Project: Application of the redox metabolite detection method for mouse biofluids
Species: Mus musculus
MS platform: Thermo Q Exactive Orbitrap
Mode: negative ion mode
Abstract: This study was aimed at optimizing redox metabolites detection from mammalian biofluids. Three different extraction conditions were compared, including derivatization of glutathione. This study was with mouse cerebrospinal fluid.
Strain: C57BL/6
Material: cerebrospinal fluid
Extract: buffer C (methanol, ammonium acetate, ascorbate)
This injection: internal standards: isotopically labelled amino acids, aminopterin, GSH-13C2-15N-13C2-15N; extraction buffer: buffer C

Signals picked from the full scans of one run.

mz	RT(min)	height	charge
94.981	6.96	2.8e6	-
273.074	7.06	3.2e5	-
122.086	7.11	2.7e5	-
99.009	7.14	3.0e5	-
254.017	7.16	4.8e5	-
394.968	7.17	2.7e6	1
135.972	7.17	1.8e6	1
89.025	7.17	1.0e6	-
391.035	7.17	1.0e6	1
101.025	7.17	3.6e5	-
175.026	7.17	3.5e5	-
121.030	7.17	3.4e5	-
257.983	7.17	3.2e5	1
409.046	7.17	2.7e5	-
94.981	7.19	2.7e6	-
91.023	7.24	8.7e5	-
88.004	7.24	3.4e5	-
394.967	7.29	8.5e5	1
105.020	7.37	3.7e6	1
94.981	7.37	2.8e6	-
89.025	7.37	9.2e5	-
157.124	7.37	6.3e5	-
219.033	7.37	5.1e5	1
394.968	7.39	8.4e5	1
206.032	7.42	3.0e6	1
87.009	7.42	2.9e5	-
147.031	7.44	1.3e6	-
320.045	7.44	2.8e5	1
89.025	7.47	8.7e5	-
88.004	7.47	6.1e5	-
394.968	7.51	1.2e6	1
305.034	7.51	3.4e5	-
130.015	7.52	4.0e6	-
105.020	7.52	1.6e6	-
135.031	7.52	7.3e5	-
391.035	7.52	5.9e5	1
165.042	7.52	5.3e5	-
111.009	7.52	4.3e5	-
406.046	7.52	3.9e5	1
101.025	7.52	3.6e5	-
190.095	7.54	4.2e5	-
261.063	7.57	4.1e5	1
91.023	7.59	8.4e5	-
190.036	7.62	5.2e6	1
94.981	7.62	2.8e6	-
403.063	7.62	7.6e5	1
382.065	7.62	2.9e5	1
151.997	7.62	2.7e5	-
129.020	7.64	2.9e6	-
135.972	7.64	1.3e6	-
88.004	7.64	8.1e5	-
394.966	7.66	7.7e5	1
130.015	7.67	5.3e6	-
103.004	7.67	1.4e6	1
270.947	7.67	7.0e5	1
143.108	7.67	6.7e5	-
142.999	7.67	4.9e5	-
88.004	7.72	7.9e5	-
76.970	7.72	2.7e5	-
378.050	7.72	2.7e5	1
362.055	7.74	3.2e5	1
394.967	7.76	3.2e5	-
89.025	7.77	9.2e5	-
376.051	7.77	4.5e5	-
345.028	7.77	3.0e5	-
163.029	7.79	8.9e5	-
99.009	7.79	3.8e5	-
173.009	7.87	8.6e6	1
154.999	7.87	4.6e5	-
369.014	7.89	4.5e5	1
96.970	7.92	1.1e6	-
103.004	7.94	1.3e7	-
327.057	7.94	1.5e6	1
349.039	7.94	1.2e6	1
111.009	7.94	4.5e5	-
167.021	7.94	3.8e5	-
334.047	7.96	6.5e6	-
163.025	7.97	4.5e7	1
335.043	7.97	2.6e7	1
129.019	7.97	3.5e6	-
363.038	7.97	2.6e6	1
201.052	7.97	1.1e6	1
142.999	7.97	9.9e5	-
394.966	7.97	9.7e5	1
197.808	7.97	9.0e5	-
195.811	7.97	7.3e5	-
362.042	7.97	7.3e5	-
381.049	7.97	7.2e5	1
208.986	7.97	6.8e5	-
101.024	7.97	5.2e5	1
291.053	7.97	3.3e5	1
135.056	7.97	3.1e5	-
391.033	7.97	2.9e5	-
86.000	7.97	2.9e5	-
355.052	7.99	9.9e5	1
104.007	7.99	4.8e5	-
337.058	7.99	4.6e5	1
341.019	7.99	2.8e5	1
307.048	8.01	8.8e6	1
306.052	8.02	2.2e6	-
136.033	8.02	1.3e6	-
89.024	8.02	1.1e6	-
220.983	8.02	3.3e5	-
115.004	8.04	1.1e6	-
165.041	8.07	3.1e6	1
228.993	8.07	1.1e6	1
226.013	8.07	2.9e5	-
321.044	8.07	2.7e5	-
394.966	8.09	3.6e5	1
135.030	8.09	3.9e7	1
279.053	8.09	8.1e6	1
226.997	8.09	3.6e6	-
278.057	8.09	1.9e6	-
309.046	8.09	1.7e6	1
96.970	8.09	1.6e6	-
99.009	8.09	7.4e5	-
98.967	8.09	7.2e5	-
309.063	8.09	5.4e5	1
75.009	8.12	3.2e5	-
281.051	8.17	1.2e6	-
71.014	8.17	4.9e5	-
214.997	8.17	3.8e5	-
145.014	8.19	7.2e7	1
335.043	8.19	1.4e7	1
129.020	8.19	4.2e6	1
334.047	8.19	3.5e6	-
115.004	8.19	2.4e6	1
363.038	8.19	2.3e6	1
135.971	8.19	1.6e6	-
394.966	8.19	1.2e6	1
381.049	8.19	7.9e5	1
180.991	8.19	6.6e5	-
291.036	8.19	6.3e5	1
199.805	8.19	6.3e5	-
362.042	8.19	5.7e5	-
161.009	8.19	5.2e5	-
391.033	8.19	3.3e5	1
87.009	8.22	6.6e5	-
289.037	8.22	3.3e5	1
88.004	8.24	7.1e5	-
323.043	8.24	3.1e5	1
144.007	8.27	3.5e5	-
118.051	8.29	2.9e5	-
190.036	8.32	5.4e6	1
88.040	8.32	1.0e6	1
394.965	8.32	3.0e5	1
103.004	8.34	8.2e5	-
160.025	8.34	4.1e5	-
89.025	8.37	9.4e5	-
111.009	8.37	4.4e5	-
94.981	8.39	2.8e6	-
143.108	8.39	7.4e5	1
157.124	8.39	6.8e5	-
403.061	8.39	4.1e5	1
91.022	8.42	9.5e5	1
154.015	8.42	3.0e5	-
174.041	8.52	4.1e6	1
85.030	8.52	3.3e5	-
175.025	8.54	6.8e5	-
111.009	8.54	6.0e5	-
147.030	8.57	1.7e6	-
101.025	8.57	4.3e5	-
201.052	8.62	1.3e6	1
145.015	8.65	6.5e6	-
163.025	8.65	1.9e6	-
135.030	8.65	1.9e6	-
135.971	8.65	1.1e6	1
335.044	8.65	6.4e5	1
308.100	8.65	5.7e5	1
394.966	8.65	3.5e5	1
258.062	8.65	3.0e5	1
87.009	8.67	6.3e5	-
99.009	8.67	6.3e5	1
254.016	8.67	3.1e5	1
353.091	8.70	2.7e5	1
439.150	8.72	1.8e6	-
113.025	8.72	3.4e5	-
165.041	8.75	6.2e6	1
89.025	8.75	1.1e6	-
91.022	8.75	9.1e5	-
219.071	8.75	6.8e5	2
383.048	8.77	5.2e5	1
101.025	8.77	1.2e6	-
119.035	8.77	7.5e5	-
87.009	8.77	7.3e5	-
440.154	8.77	4.1e5	1
365.055	8.77	3.2e5	1
379.070	8.77	3.0e5	-
335.044	8.79	3.0e5	-
94.981	8.80	3.0e6	-
163.074	8.80	3.5e5	-
339.058	8.80	3.5e5	1
394.966	8.80	3.2e5	1
341.074	8.82	2.9e5	1
192.024	8.82	5.5e5	-
349.059	8.82	4.9e5	1
174.018	8.85	2.0e6	-
121.030	8.85	3.7e5	-
165.020	8.85	3.0e5	-
89.025	8.90	1.2e6	-
117.019	8.90	4.4e5	-
375.039	8.92	2.6e6	1
189.005	8.92	5.8e5	-
115.077	8.92	4.9e5	-
365.037	8.92	4.4e5	1
201.022	8.92	4.1e5	-
394.966	8.92	3.5e5	-
391.034	8.92	3.1e5	-
218.031	8.92	2.8e5	-
175.017	8.94	3.8e6	-
175.005	8.94	5.5e5	-
372.032	8.94	3.6e5	-
76.970	8.97	2.9e5	-
175.016	8.99	7.1e6	-
175.031	9.04	7.4e6	-
113.025	9.04	3.2e6	-
253.003	9.04	1.6e6	-
394.965	9.04	8.7e5	1
227.202	9.04	4.6e5	-
437.021	9.04	4.5e5	1
347.043	9.04	4.1e5	-
535.075	9.04	3.5e5	1
363.038	9.04	3.1e5	-
381.049	9.04	2.9e5	-
174.018	9.07	5.0e6	-
501.217	9.07	4.3e5	-
549.059	9.07	4.0e5	-
515.232	9.07	3.3e5	-
487.201	9.07	3.3e5	-
533.059	9.07	3.1e5	-
265.148	9.07	2.9e5	-
175.025	9.09	1.6e9	-
87.009	9.09	7.5e6	-
71.014	9.09	1.9e6	-
85.030	9.09	9.5e5	-
112.988	9.09	8.2e5	-
83.014	9.09	6.6e5	-
350.050	9.09	2.8e5	-
353.063	9.12	1.2e6	-
389.015	9.12	4.3e5	-
565.038	9.12	3.6e5	-
113.025	9.14	3.7e6	-
124.008	9.14	6.3e5	-
86.001	9.14	6.1e5	-
157.014	9.14	6.0e5	-
220.179	9.14	3.9e5	-
241.218	9.14	3.3e5	-
335.044	9.16	2.8e5	-
176.028	9.17	1.3e8	1
115.004	9.17	5.9e7	1
351.058	9.17	4.2e7	1
359.044	9.17	2.7e7	1
175.017	9.17	1.2e7	-
175.033	9.17	1.2e7	-
373.040	9.17	7.4e6	1
358.048	9.17	6.6e6	-
175.036	9.17	5.3e6	-
127.004	9.17	3.1e6	-
375.004	9.17	1.8e6	1
99.009	9.17	1.3e6	-
533.060	9.17	1.2e6	-
393.050	9.17	1.0e6	-
393.014	9.17	9.1e5	-
347.044	9.17	8.5e5	-
394.966	9.17	8.2e5	1
332.064	9.17	7.0e5	-
234.992	9.17	6.5e5	-
73.030	9.17	6.0e5	-
117.019	9.17	5.7e5	-
391.034	9.17	3.7e5	-
354.066	9.17	3.2e5	-
381.050	9.17	2.9e5	-
392.053	9.17	2.9e5	-
173.010	9.19	6.2e5	-
131.035	9.19	5.8e5	-
88.012	9.19	3.4e5	-
111.009	9.22	1.6e6	-
571.056	9.22	7.8e5	1
350.050	9.22	3.3e5	-
322.022	9.22	2.7e5	-
94.981	9.24	3.0e6	-
175.038	9.24	2.5e6	-
175.041	9.24	1.2e6	-
175.049	9.24	8.9e5	-
105.019	9.24	4.6e5	-
174.965	9.27	9.6e5	-
325.185	9.27	3.8e5	-
311.169	9.27	3.2e5	-
145.062	9.29	3.8e6	-
393.049	9.29	8.6e5	1
394.966	9.29	6.0e5	1
190.036	9.29	4.3e5	-
197.007	9.29	4.2e5	-
365.037	9.29	3.1e5	-
163.025	9.29	3.0e5	-
374.055	9.29	2.9e5	-
261.073	9.31	6.1e5	-
197.987	9.31	5.3e5	-
128.036	9.31	5.1e5	-
87.009	9.39	2.1e6	-
227.202	9.39	3.0e5	1
367.053	9.41	5.9e6	1
129.020	9.41	4.4e6	-
147.030	9.41	2.9e6	-
375.038	9.41	2.8e6	1
209.031	9.41	1.5e6	-
385.064	9.41	1.3e6	-
135.971	9.41	9.7e5	-
192.024	9.41	7.0e5	-
394.966	9.41	4.5e5	1
201.022	9.41	3.8e5	-
119.035	9.41	3.8e5	-
391.033	9.41	3.4e5	1
218.031	9.41	2.8e5	-
278.999	9.44	2.7e5	-
157.124	9.46	6.9e5	1
219.176	9.49	1.7e6	-
175.018	9.49	1.3e6	-
143.108	9.49	7.5e5	-
199.171	9.49	3.3e5	1
85.030	9.51	3.0e5	-
175.020	9.54	1.5e6	-
177.030	9.54	9.7e5	-
135.972	9.54	7.4e5	-
127.004	9.54	4.5e5	-
394.968	9.54	3.6e5	1
119.036	9.54	2.9e5	-
129.020	9.56	2.9e6	-
101.025	9.56	6.8e5	-
165.020	9.56	3.3e5	-
121.030	9.59	3.6e5	-
171.140	9.59	2.8e5	-
128.036	9.61	3.3e5	-
175.034	9.64	2.8e5	-
91.022	9.66	8.9e5	-
174.042	9.66	4.5e5	-
135.030	9.71	7.0e5	-
152.060	9.71	3.5e5	-
115.004	9.74	1.0e6	-
135.972	9.74	8.3e5	-
99.009	9.74	4.0e5	-
121.030	9.79	3.1e5	-
75.009	9.79	3.1e5	-
157.124	9.81	6.8e5	-
261.074	9.81	6.5e5	-
94.981	9.84	2.8e6	-
129.020	9.86	3.3e6	-
87.009	9.86	1.2e6	-
91.023	9.86	9.2e5	-
111.009	9.86	7.3e5	-
101.025	9.86	6.7e5	-
99.009	9.86	5.2e5	-
85.030	9.86	2.9e5	-
76.970	9.86	2.9e5	-
137.041	9.86	2.7e5	-
175.025	9.94	2.5e7	-
94.981	9.94	2.7e6	-
115.005	9.94	7.4e5	-
85.030	9.94	6.5e5	-
89.025	9.94	6.3e5	-
101.025	10.03	1.2e6	-
135.030	10.06	8.2e5	-
117.020	10.06	5.1e5	-
152.981	10.06	3.6e5	-
405.030	10.06	3.2e5	-
87.009	10.10	3.8e6	-
94.981	10.14	2.9e6	-
89.024	10.14	6.9e5	-
164.057	10.14	4.9e5	-
423.040	10.14	4.8e5	-
83.014	10.14	4.4e5	-
343.029	10.14	2.9e5	1
191.020	10.17	2.0e7	1
147.030	10.17	1.5e7	1
129.020	10.17	1.1e7	1
209.030	10.17	4.8e6	1
391.033	10.17	2.3e6	1
111.009	10.17	2.0e6	-
99.009	10.17	1.4e6	1
145.015	10.17	1.2e6	-
408.047	10.17	8.3e5	-
71.014	10.17	3.3e5	-
76.970	10.17	2.7e5	-
409.043	10.19	3.4e6	1
401.058	10.19	1.7e6	1
419.068	10.19	8.5e5	-
87.009	10.21	4.2e6	1
165.041	10.21	1.5e6	1
383.047	10.21	1.5e6	-
101.024	10.21	1.3e6	1
427.054	10.21	1.1e6	1
385.063	10.25	1.5e6	-
375.038	10.25	1.2e6	1
135.971	10.25	8.9e5	-
390.037	10.25	6.0e5	-
393.049	10.25	6.0e5	1
426.058	10.25	3.1e5	-
374.042	10.25	3.1e5	-
163.025	10.28	1.8e6	1
207.015	10.28	1.4e6	1
